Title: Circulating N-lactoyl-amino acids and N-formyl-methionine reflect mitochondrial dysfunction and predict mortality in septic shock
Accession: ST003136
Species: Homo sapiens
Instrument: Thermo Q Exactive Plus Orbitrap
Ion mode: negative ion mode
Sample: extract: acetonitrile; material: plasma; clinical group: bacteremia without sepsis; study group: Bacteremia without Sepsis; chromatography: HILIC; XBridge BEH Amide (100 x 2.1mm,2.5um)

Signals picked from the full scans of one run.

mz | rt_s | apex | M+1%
168.012 | 277 | 6.7e4 | -
113.061 | 277 | 6.5e4 | -
432.002 | 277 | 5.9e4 | -
215.104 | 277 | 4.7e4 | -
127.051 | 277 | 4.2e4 | -
416.011 | 278 | 6.4e5 | 18
296.099 | 278 | 3.9e5 | 13
282.033 | 278 | 2.5e5 | -
326.125 | 278 | 2.2e5 | 23
511.107 | 278 | 2.1e5 | -
332.145 | 278 | 1.2e5 | -
301.653 | 278 | 1.0e5 | -
282.083 | 278 | 1.0e5 | -
163.008 | 278 | 5.9e4 | -
372.021 | 278 | 4.2e4 | -
123.997 | 278 | 4.2e4 | -
187.109 | 278 | 4.1e4 | -
192.088 | 278 | 4.0e4 | -
76.970 | 278 | 3.7e4 | -
440.034 | 278 | 3.3e4 | -
466.149 | 278 | 3.3e4 | -
217.960 | 278 | 2.9e4 | -
105.019 | 278 | 2.8e4 | -
202.109 | 280 | 3.7e5 | -
94.981 | 280 | 3.2e5 | -
198.114 | 280 | 2.2e5 | -
234.976 | 280 | 1.7e5 | -
339.110 | 280 | 1.5e5 | -
325.077 | 280 | 1.3e5 | -
205.052 | 280 | 1.2e5 | -
178.072 | 280 | 1.0e5 | -
154.062 | 280 | 9.3e4 | -
331.071 | 280 | 8.5e4 | -
334.127 | 280 | 8.3e4 | -
145.062 | 280 | 8.2e4 | -
344.135 | 280 | 7.3e4 | -
310.151 | 280 | 5.5e4 | -
338.114 | 280 | 4.6e4 | -
497.128 | 280 | 4.5e4 | -
217.119 | 280 | 4.1e4 | -
173.082 | 280 | 4.0e4 | -
182.989 | 280 | 3.9e4 | -
186.077 | 280 | 3.6e4 | -
174.041 | 280 | 3.5e4 | -
152.048 | 280 | 3.2e4 | -
142.996 | 280 | 3.2e4 | -
557.149 | 280 | 2.9e4 | -
213.113 | 281 | 2.1e5 | -
153.017 | 281 | 6.0e4 | -
103.004 | 282 | 8.1e5 | -
209.057 | 282 | 1.6e5 | -
286.017 | 282 | 1.0e5 | -
599.050 | 282 | 9.9e4 | -
346.038 | 282 | 7.1e4 | -
336.657 | 282 | 6.5e4 | -
204.014 | 283 | 5.5e5 | -
266.014 | 283 | 1.4e5 | -
269.060 | 283 | 1.1e5 | -
504.133 | 283 | 1.1e5 | -
283.078 | 283 | 9.7e4 | -
244.006 | 283 | 9.0e4 | -
490.072 | 283 | 4.7e4 | -
143.916 | 283 | 4.7e4 | -
225.996 | 283 | 4.3e4 | -
368.020 | 283 | 4.2e4 | -
624.339 | 284 | 4.1e5 | 31
199.098 | 284 | 2.0e5 | -
226.058 | 284 | 1.9e5 | -
577.068 | 284 | 1.7e5 | 28
403.122 | 284 | 1.3e5 | -
142.087 | 284 | 1.2e5 | -
364.160 | 284 | 1.1e5 | -
182.059 | 284 | 1.0e5 | -
201.113 | 284 | 9.0e4 | -
267.010 | 284 | 6.7e4 | -
185.039 | 284 | 4.7e4 | -
199.072 | 284 | 4.5e4 | -
189.077 | 284 | 4.4e4 | -
284.268 | 284 | 3.7e4 | -
214.102 | 286 | 3.8e5 | -
673.192 | 286 | 3.1e5 | 26
356.099 | 286 | 3.1e5 | 20
322.065 | 286 | 2.1e5 | -
343.187 | 286 | 1.7e5 | -
466.206 | 286 | 1.6e5 | -
327.066 | 286 | 9.1e4 | -
106.044 | 286 | 9.0e4 | -
109.041 | 286 | 8.3e4 | -
205.119 | 286 | 6.7e4 | -
339.056 | 286 | 6.5e4 | -
361.007 | 286 | 4.6e4 | -
561.120 | 286 | 4.5e4 | -
93.035 | 286 | 3.8e4 | -
227.087 | 286 | 3.1e4 | -
533.078 | 286 | 3.0e4 | -
365.071 | 287 | 7.0e5 | 13
592.074 | 287 | 6.6e5 | 20
385.088 | 287 | 5.4e5 | 17
262.070 | 287 | 4.5e5 | 15
112.015 | 287 | 3.6e5 | -
